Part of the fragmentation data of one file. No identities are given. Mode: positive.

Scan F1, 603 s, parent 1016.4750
86.9970:5 135.9852:4 148.0291:5 284.0850:6 336.2830:5 650.2228:10 798.5375:100 918.4962:21

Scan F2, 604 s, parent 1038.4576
364.3910:10 425.6681:9 509.1897:9 544.9223:9 798.5385:100 940.4673:13

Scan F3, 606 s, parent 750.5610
88.1122:100 184.0735:83 185.0768:17 186.0789:9

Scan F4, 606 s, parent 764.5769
66.0388:3 75.0264:4 102.1279:100 176.1119:4 262.2532:20 443.3418:4 579.3712:4 728.9924:4

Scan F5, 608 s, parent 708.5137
234.2923:17 314.8730:17 343.7860:18 357.0922:18 495.2632:32 511.9055:19 551.3311:37 563.7715:18 607.3872:100 663.4509:28

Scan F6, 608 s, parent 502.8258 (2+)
88.1121:26 164.9299:31 264.2663:3 266.8778:16 284.8890:62 306.8708:10 368.8271:28 386.8371:100 404.7982:4 404.8481:80

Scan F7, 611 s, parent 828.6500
60.0448:13 184.0734:32 264.2689:12 265.2518:4 282.2791:22 300.2899:20 318.3006:13 630.6198:13 648.6291:100 666.6401:28

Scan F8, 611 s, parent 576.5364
114.0449:85 132.9401:89 143.9770:75 431.7644:100 445.4365:92 461.0771:97

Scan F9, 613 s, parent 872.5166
96.9897:3 105.0087:3 167.9802:3 249.0838:3 429.9046:3 505.9928:3 601.0197:3 760.9527:3 774.5392:100 780.1005:3

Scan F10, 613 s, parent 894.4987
119.8435:4 184.0733:30 185.0770:5 241.0533:4 312.0630:4 341.9399:4 774.5389:100

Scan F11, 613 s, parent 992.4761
79.0413:5 110.9603:6 275.3263:7 556.1113:8 626.2229:8 763.8318:7 774.5341:100 830.3436:7 894.4919:32

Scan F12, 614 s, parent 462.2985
92.0116:100 95.0483:92 153.1608:100 224.2548:99 311.8423:100

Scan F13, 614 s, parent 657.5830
55.0354:22 153.0667:28 235.0831:26 406.3136:28 443.9449:29 543.8152:28 637.9485:29 657.5828:100

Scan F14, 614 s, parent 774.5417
86.0965:2 184.0735:100

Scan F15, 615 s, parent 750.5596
88.1122:100 184.0735:8

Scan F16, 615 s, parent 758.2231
73.0471:20 184.0736:38 239.0952:24 299.0621:100 355.0717:25 359.0284:39 367.3240:18 368.3234:20 415.0353:29 429.0891:24

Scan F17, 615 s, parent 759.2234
149.0452:12 184.0735:100 239.0938:16 299.0623:66 299.0938:10 300.0631:35 355.0715:16 359.0276:51 360.0286:16 416.0378:12

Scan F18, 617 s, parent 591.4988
58.5047:4 61.9420:4 71.2336:4 104.7137:5 139.3632:4 142.7640:4 177.1696:4 248.4814:5 254.4890:4 591.4969:100

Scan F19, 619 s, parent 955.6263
86.0965:8 122.8962:9 249.8450:10 295.8367:10 543.3079:11 652.5983:60 776.5937:100 835.6688:80

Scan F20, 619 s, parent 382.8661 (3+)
91.3678:2 142.9485:8 164.9302:61 244.8972:5 262.9073:18 266.8783:43 284.8891:100 346.8459:4 364.8564:7

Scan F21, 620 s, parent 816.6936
86.0964:2 184.0736:100 185.0770:13 186.0782:7

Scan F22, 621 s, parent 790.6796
86.0966:2 184.0735:100 185.0768:12 186.0782:8

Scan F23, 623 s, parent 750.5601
88.1122:100 420.2136:2 580.9289:2

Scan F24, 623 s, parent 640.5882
57.6777:45 60.3505:43 63.3055:37 72.8702:41 74.3416:43 77.0706:45 85.7337:46 91.3738:100 152.6891:45 340.2932:54

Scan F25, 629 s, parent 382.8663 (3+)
142.9482:9 164.9302:71 244.8962:5 262.9072:16 266.8784:42 284.8891:100 346.8452:3 364.8543:5

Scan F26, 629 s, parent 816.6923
86.0966:2 184.0735:100 185.0768:2

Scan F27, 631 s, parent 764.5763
76.9679:5 100.9975:5 102.1279:100 130.1324:6 214.7854:6 554.2621:6

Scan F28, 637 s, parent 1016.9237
123.8407:3 134.0138:4 141.0713:4 252.2692:7 264.2685:100 282.2800:4 604.6115:4 694.5978:6 880.7776:5

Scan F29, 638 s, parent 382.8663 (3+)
142.9480:10 164.9302:64 244.8964:5 262.9067:15 266.8784:45 284.8890:100 346.8446:5 364.8555:7

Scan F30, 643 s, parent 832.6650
59.0440:5 176.0526:6 184.0728:8 216.2315:6 477.0146:7 633.4556:8 740.8402:6 832.6624:100

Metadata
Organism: Homo sapiens
Acquired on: Thermo Q Exactive Orbitrap
Preparation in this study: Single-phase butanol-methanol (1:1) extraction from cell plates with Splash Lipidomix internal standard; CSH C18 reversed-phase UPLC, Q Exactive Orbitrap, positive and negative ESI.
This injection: method: positive polarity, reversed-phase C18; material: LNCaP AI cells; strain: LNCaP AI; extract: butanol-methanol (1:1); chromatography: Reversed phase; Acquity CSH C18 (100 x 2.1mm, 1.7um)
Project: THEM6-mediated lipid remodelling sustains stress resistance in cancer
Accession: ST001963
